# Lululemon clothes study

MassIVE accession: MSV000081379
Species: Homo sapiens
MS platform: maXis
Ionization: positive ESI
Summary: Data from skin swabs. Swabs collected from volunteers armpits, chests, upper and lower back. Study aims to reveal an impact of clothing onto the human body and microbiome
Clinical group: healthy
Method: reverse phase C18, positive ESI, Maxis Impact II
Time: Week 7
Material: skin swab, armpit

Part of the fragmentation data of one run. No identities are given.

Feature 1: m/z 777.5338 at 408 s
Very strong (> 60 %) at m/z 777.5325.
Medium (5–25 %) at m/z 158.1265 169.1247 249.0614 259.1271 316.2171 415.2652 445.9271 462.1833 515.6152 519.1801 735.4487 744.4015 775.6997.

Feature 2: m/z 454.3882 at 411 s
Very strong (> 60 %) at m/z 454.3878.
Strong (25–60 %) at m/z 416.1790 421.1913 439.1998.
Medium (5–25 %) at m/z 85.0308 101.0698 185.9076 203.1719 215.0586 229.2117 271.2002 434.1862 435.1891 452.3423.

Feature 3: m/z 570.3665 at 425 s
Very strong (> 60 %) at m/z 570.3677.
Medium (5–25 %) at m/z 133.0860 221.1317 254.1411 254.2554 261.0512 290.1849 509.2434 539.4863 559.3804 559.8813 565.9323 567.3860 567.8811.

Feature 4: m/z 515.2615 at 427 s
Very strong (> 60 %) at m/z 515.2619.
Medium (5–25 %) at m/z 87.0443 133.0858 228.9736 243.1570 275.1924 329.2752 329.3113 377.2321 435.3698 482.3323 512.4324 512.8337 513.2307.

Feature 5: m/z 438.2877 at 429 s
Very strong (> 60 %) at m/z 438.2865.
Medium (5–25 %) at m/z 85.1006 133.0881 136.9178 166.0928 177.1124 179.1333 222.2791 299.1960 329.1891 377.2142 414.2798 427.7886 435.7827.

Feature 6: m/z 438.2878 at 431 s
Very strong (> 60 %) at m/z 438.2885.
Medium (5–25 %) at m/z 89.0597 112.1196 133.0908 188.1053 233.0735 259.1784 329.6942 333.1784 367.1991 377.2048 407.9201 427.7925 435.7908.

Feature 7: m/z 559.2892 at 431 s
Very strong (> 60 %) at m/z 559.2886.
Medium (5–25 %) at m/z 439.3403 479.3317.
Weak (≤ 5 %) at m/z 123.0500 239.0854 265.1078 283.1712 355.1841 431.8718 439.3106 441.3478 455.3327 479.3924 556.8345.

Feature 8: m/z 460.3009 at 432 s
Very strong (> 60 %) at m/z 457.3486 458.3541.
Strong (25–60 %) at m/z 94.0680 254.1503 458.3095 460.2988.
Medium (5–25 %) at m/z 99.1173 122.0932 139.1451 150.1389 241.1240 332.0960 427.3190 458.7944.

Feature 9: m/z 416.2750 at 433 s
Very strong (> 60 %) at m/z 416.2749.
Strong (25–60 %) at m/z 413.7679.
Medium (5–25 %) at m/z 133.0861 192.9764 255.2088 264.1847 283.1748 327.2150 329.1993 355.0418 377.1895 396.4387 405.7875 414.3266.

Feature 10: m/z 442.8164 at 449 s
Very strong (> 60 %) at m/z 89.0571 133.0912 177.1167 188.1033 251.1695 254.1546 327.1946 329.1897 347.1696 370.8477 434.2566 437.2268 437.2512 441.2246.

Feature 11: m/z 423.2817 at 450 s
Very strong (> 60 %) at m/z 423.2809.
Medium (5–25 %) at m/z 85.0991 117.0935 133.0876 175.0923 178.1226 188.1033 218.9228 221.1443 229.1945 283.1624 405.3684 419.7552 421.7773.

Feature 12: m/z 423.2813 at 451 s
Very strong (> 60 %) at m/z 423.2840.
Medium (5–25 %) at m/z 110.1068 117.0922 133.0923 177.1075 199.0688 233.2275 283.1820 307.1822 349.1793 393.2169 405.3683 406.3621 412.3009.

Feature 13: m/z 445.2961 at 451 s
Very strong (> 60 %) at m/z 445.2966.
Strong (25–60 %) at m/z 166.0906.
Medium (5–25 %) at m/z 87.0463 109.1081 115.1193 175.1158 193.0210 209.0303 232.1309 251.0397 344.2142 442.2770 442.8003 443.4589.

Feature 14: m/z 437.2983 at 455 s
Very strong (> 60 %) at m/z 437.2983.
Medium (5–25 %) at m/z 99.0796 115.1108 426.8128.
Weak (≤ 5 %) at m/z 81.0280 173.1522 174.9915 231.1963 311.2225 410.0708 432.7703 434.7570 434.7902 435.7874.

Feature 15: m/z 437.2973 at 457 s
Very strong (> 60 %) at m/z 437.2975.
Strong (25–60 %) at m/z 115.1115.
Medium (5–25 %) at m/z 77.0622 81.0262 99.0876 155.1482 174.1600 182.9731 189.1474 215.1199 231.1907 371.2375 415.3830 435.2888.

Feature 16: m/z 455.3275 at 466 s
Very strong (> 60 %) at m/z 115.1118 117.0917 173.1542.
Strong (25–60 %) at m/z 81.0306 175.1336 231.1962.
Medium (5–25 %) at m/z 99.0420 116.1147 174.1558 214.1559 233.1744 243.1781 371.2385 429.2891.

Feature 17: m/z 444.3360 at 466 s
Very strong (> 60 %) at m/z 117.0916.
Strong (25–60 %) at m/z 115.1124 173.1524 175.1319.
Medium (5–25 %) at m/z 115.0763 116.1182 117.1171 118.0942 157.1209 176.1369 233.1746 292.2150 407.2972 441.3543.

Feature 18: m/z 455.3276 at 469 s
Very strong (> 60 %) at m/z 117.0909 173.1548.
Strong (25–60 %) at m/z 115.1136 175.1316.
Medium (5–25 %) at m/z 81.0297 99.0828 214.1571 231.1970 233.1747 249.2001 289.2357 291.2123 371.2404 445.3174.

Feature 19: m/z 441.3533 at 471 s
Very strong (> 60 %) at m/z 441.3592.
Medium (5–25 %) at m/z 115.1131 169.0970 175.1426 184.8889 189.0086 197.0151 233.1794 244.9158 268.8218 424.4156 438.5085 439.3540 439.4756.

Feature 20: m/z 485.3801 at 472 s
Very strong (> 60 %) at m/z 485.3818.
Medium (5–25 %) at m/z 101.0961 142.9414 195.1268.
Weak (≤ 5 %) at m/z 81.0318 155.1784 217.1053 329.1783 380.3918 405.3712 422.2595 443.2661 465.2036 469.9102.

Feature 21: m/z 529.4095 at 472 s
Very strong (> 60 %) at m/z 529.4096.
Medium (5–25 %) at m/z 99.0761 115.0657 115.1086 157.0895 157.1231 175.1417 175.1474 181.1009 365.2540 449.3792 526.3759 527.1392 527.3952.

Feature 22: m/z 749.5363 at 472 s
Very strong (> 60 %) at m/z 749.5361.
Strong (25–60 %) at m/z 629.4656.
Medium (5–25 %) at m/z 220.1205 275.1566 361.0756 405.3512 451.1709 579.2856 621.4730 647.4556 670.4385 671.5115 697.4570 746.3881.

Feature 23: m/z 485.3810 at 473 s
Very strong (> 60 %) at m/z 485.3809.
Medium (5–25 %) at m/z 81.0334 115.1105 117.0910 159.1400 191.1053 209.9464 243.1849 285.9294 335.2282 371.2491 405.3563 407.3615 483.3475.

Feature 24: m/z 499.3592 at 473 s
Very strong (> 60 %) at m/z 499.3594.
Strong (25–60 %) at m/z 496.3439.
Medium (5–25 %) at m/z 90.9745 190.9099 357.2252 419.3661 439.3117 440.3392 481.3793 492.8684 496.8422 497.2506 497.3217 497.4061.

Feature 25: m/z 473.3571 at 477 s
Very strong (> 60 %) at m/z 115.1124 117.0909 173.1515 175.1324 233.1758.
Medium (5–25 %) at m/z 116.0783 118.0942 191.1329 291.2112 292.2283 299.1789 349.2591 471.3560 471.3687.

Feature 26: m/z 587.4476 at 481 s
Very strong (> 60 %) at m/z 587.4495.
Medium (5–25 %) at m/z 111.0576 147.1191 254.2305 263.1312 313.2011 398.3492 400.2673 420.9674 441.1682 471.5219 548.2604 560.0552 584.5943.

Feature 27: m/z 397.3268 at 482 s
Very strong (> 60 %) at m/z 397.3293.
Medium (5–25 %) at m/z 150.9530 175.1106 208.9152 211.0652 215.0387 332.8160.
Weak (≤ 5 %) at m/z 141.9550 392.9225.

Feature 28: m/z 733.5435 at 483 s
Very strong (> 60 %) at m/z 733.5460.
Medium (5–25 %) at m/z 140.0655 274.0641 282.2845 357.3125 400.8489 496.3151 528.4337 589.5204 714.5158 730.4941 730.5317 730.7363 731.5314.

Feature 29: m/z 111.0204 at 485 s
Very strong (> 60 %) at m/z 97.0112.

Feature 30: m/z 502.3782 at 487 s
Very strong (> 60 %) at m/z 117.0918 175.1343.
Strong (25–60 %) at m/z 115.0752 115.1124 173.1540 233.1799 291.2130 292.2243 500.4023.
Medium (5–25 %) at m/z 102.0957 115.1385 116.1193 118.0955 193.1511.

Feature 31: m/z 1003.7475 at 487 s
Very strong (> 60 %) at m/z 173.1540.
Strong (25–60 %) at m/z 115.1113 117.0915 231.1942 1003.7501.
Medium (5–25 %) at m/z 101.0981 175.1063 175.1322 176.1401 249.2050 289.2376 307.2461 347.2783 463.3497.

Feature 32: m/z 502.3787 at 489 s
Very strong (> 60 %) at m/z 117.0920 175.1340 233.1764.
Strong (25–60 %) at m/z 115.1122 173.1533.
Medium (5–25 %) at m/z 99.0869 101.0961 115.0751 118.0953 173.1195 174.1632 176.1386 349.2595 500.4005.

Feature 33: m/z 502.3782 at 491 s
Very strong (> 60 %) at m/z 115.1114 117.0904.
Strong (25–60 %) at m/z 173.1540 175.1324 233.1740.
Medium (5–25 %) at m/z 101.0961 115.0766 116.1159 158.1240 176.1376 231.1930 234.1775 291.2148 483.3523.

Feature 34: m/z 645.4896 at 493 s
Very strong (> 60 %) at m/z 645.4910.
Strong (25–60 %) at m/z 87.0479 642.4228 643.5576.
Medium (5–25 %) at m/z 115.1104 155.0266 337.1011 349.2565 371.2335 544.6414 587.6732 589.1175 616.9269 643.4390.

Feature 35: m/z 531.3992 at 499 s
Very strong (> 60 %) at m/z 115.1117 117.0908 173.1547 175.1344.
Strong (25–60 %) at m/z 176.1362 233.1745 291.2139.
Medium (5–25 %) at m/z 97.0662 101.0967 115.0778 175.1059 206.1522 309.2385 407.3123.

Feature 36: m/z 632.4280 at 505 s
Very strong (> 60 %) at m/z 632.4282.
Medium (5–25 %) at m/z 99.0815 157.1219 262.1460 295.2167 331.2341 391.2965 429.0909 490.4439 527.3433 553.3830 611.3995 622.4247 629.9632.

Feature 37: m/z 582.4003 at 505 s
Very strong (> 60 %) at m/z 582.4006.
Medium (5–25 %) at m/z 81.0324 99.0836 115.1070 173.1550 194.1122 243.1817 247.0415 289.2388 298.2802 471.9615 487.2956 563.3845 571.4118.

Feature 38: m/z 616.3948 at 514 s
Very strong (> 60 %) at m/z 582.4056 582.9083 583.4130.
Strong (25–60 %) at m/z 582.3550.
Medium (5–25 %) at m/z 89.0400 104.0121 327.9831 330.1904 411.3711 440.0138 581.2927 584.4105 590.8795 614.1069.

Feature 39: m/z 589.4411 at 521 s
Very strong (> 60 %) at m/z 117.0914 173.1536 175.1332.
Strong (25–60 %) at m/z 115.1125 233.1741.
Medium (5–25 %) at m/z 99.0805 101.0962 115.0757 118.0945 176.1375 231.1955 291.2186 349.2597 407.3074.

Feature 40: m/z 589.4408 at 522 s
Very strong (> 60 %) at m/z 117.0912 173.1548 175.1339.
Strong (25–60 %) at m/z 115.1119 233.1752.
Medium (5–25 %) at m/z 99.0803 101.0954 115.0756 116.1150 174.1582 231.1949 234.1794 291.2164 349.2565.

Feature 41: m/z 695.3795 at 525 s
Very strong (> 60 %) at m/z 611.4250 611.9281.
Strong (25–60 %) at m/z 612.4245.
Medium (5–25 %) at m/z 249.1973 328.7557 400.2353 582.3958 603.9199 612.9129 613.9320 691.4749 691.9875 692.4712 693.4237.

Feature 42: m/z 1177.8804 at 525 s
Very strong (> 60 %) at m/z 173.1530 191.1642 249.2045.
Strong (25–60 %) at m/z 115.1115 231.1956 233.2032 289.2402 307.2437 1177.8734.
Medium (5–25 %) at m/z 157.1818 231.1459 293.2466 844.5902 1174.8149.

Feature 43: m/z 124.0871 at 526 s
Very strong (> 60 %) at m/z 124.0873.
Medium (5–25 %) at m/z 123.0918 124.1394 124.1727.

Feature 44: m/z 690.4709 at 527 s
Very strong (> 60 %) at m/z 690.4682.
Strong (25–60 %) at m/z 687.4357.
Medium (5–25 %) at m/z 122.9375 157.1215 190.8934 439.3119 521.2472 611.4050 611.4374 611.9270 670.4577 686.4417 688.4005 688.4394.

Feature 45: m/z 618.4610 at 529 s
Very strong (> 60 %) at m/z 115.1107 117.0904 175.1335.
Strong (25–60 %) at m/z 173.1538 233.1770 234.1770.
Medium (5–25 %) at m/z 101.0943 115.0758 157.1207 159.1410 176.1386 251.1856 291.2210 349.2610.

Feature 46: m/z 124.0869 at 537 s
Very strong (> 60 %) at m/z 124.0875.
Medium (5–25 %) at m/z 123.0900 123.2735 123.8778.
Weak (≤ 5 %) at m/z 124.3748.

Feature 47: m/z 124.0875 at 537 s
Very strong (> 60 %) at m/z 124.0878.
Medium (5–25 %) at m/z 107.0602.

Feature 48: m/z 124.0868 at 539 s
Very strong (> 60 %) at m/z 124.0867.
Medium (5–25 %) at m/z 123.0893 124.0372 124.2724.

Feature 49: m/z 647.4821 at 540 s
Very strong (> 60 %) at m/z 115.1116 117.0909 173.1542 175.1338 233.1756.
Strong (25–60 %) at m/z 231.1954.
Medium (5–25 %) at m/z 101.0960 115.0756 116.1147 118.0934 174.1581 176.1344 291.2165 349.2554.

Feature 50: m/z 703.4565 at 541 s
Very strong (> 60 %) at m/z 669.4637 669.9689.
Strong (25–60 %) at m/z 670.4683.
Medium (5–25 %) at m/z 215.1550 253.1957 351.7174 353.1380 355.0642 669.3391 669.7565 670.1282 670.3724 670.9645 671.4679.

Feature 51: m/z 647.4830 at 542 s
Very strong (> 60 %) at m/z 117.0913 173.1530 175.1337.
Strong (25–60 %) at m/z 115.1121 233.1756.
Medium (5–25 %) at m/z 101.0957 115.0737 159.1383 174.1579 176.1385 231.1950 291.2161 349.2568 407.2989.

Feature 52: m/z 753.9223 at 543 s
Very strong (> 60 %) at m/z 669.4633 669.9686.
Strong (25–60 %) at m/z 670.4662.
Medium (5–25 %) at m/z 670.9700.
Weak (≤ 5 %) at m/z 554.3754 668.9595 670.0449 671.4604.

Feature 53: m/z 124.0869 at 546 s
Very strong (> 60 %) at m/z 124.0858.
Medium (5–25 %) at m/z 83.0627.

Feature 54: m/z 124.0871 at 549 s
Very strong (> 60 %) at m/z 124.0870.
Medium (5–25 %) at m/z 123.0934 123.1519 124.0619 124.1307.

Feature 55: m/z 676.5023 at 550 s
Very strong (> 60 %) at m/z 115.1126 117.0917 173.1541.
Strong (25–60 %) at m/z 175.1338 233.1770 407.3003.
Medium (5–25 %) at m/z 87.0434 101.0960 135.1031 176.1352 215.1639 291.2151 349.2596 465.3453.

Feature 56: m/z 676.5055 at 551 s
Very strong (> 60 %) at m/z 115.1123 117.0916 173.1535 175.1327.
Strong (25–60 %) at m/z 233.1732 291.2182.
Medium (5–25 %) at m/z 101.0979 115.0740 135.0993 176.1359 191.1631 231.1930 349.2634 465.3406.

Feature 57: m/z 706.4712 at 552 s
Very strong (> 60 %) at m/z 115.1131 173.1589 706.4717.
Strong (25–60 %) at m/z 222.1427 233.1754 247.0461 704.4766 704.9685.
Medium (5–25 %) at m/z 117.0822 175.1339 229.0038 280.1819 338.2266 596.2985.

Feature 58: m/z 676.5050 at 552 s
Very strong (> 60 %) at m/z 115.1119 117.0912 173.1540 175.1337.
Strong (25–60 %) at m/z 233.1748.
Medium (5–25 %) at m/z 101.0965 115.0752 116.1147 159.1386 176.1353 231.1977 291.2188 349.2596 407.3040.

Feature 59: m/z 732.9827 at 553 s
Very strong (> 60 %) at m/z 698.4860 698.9866.
Strong (25–60 %) at m/z 699.4964 699.9920.
Medium (5–25 %) at m/z 87.0555 97.0760 115.1106 173.1525 209.0300 337.2041 349.2087 445.0072 698.5555 728.9667.

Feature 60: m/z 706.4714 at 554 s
Very strong (> 60 %) at m/z 706.4743.
Strong (25–60 %) at m/z 117.0956 173.1543 233.1738.
Medium (5–25 %) at m/z 101.0950 115.1109 116.1193 174.1559 175.1311 687.9839 691.8180 697.1290 703.9927 704.4554.
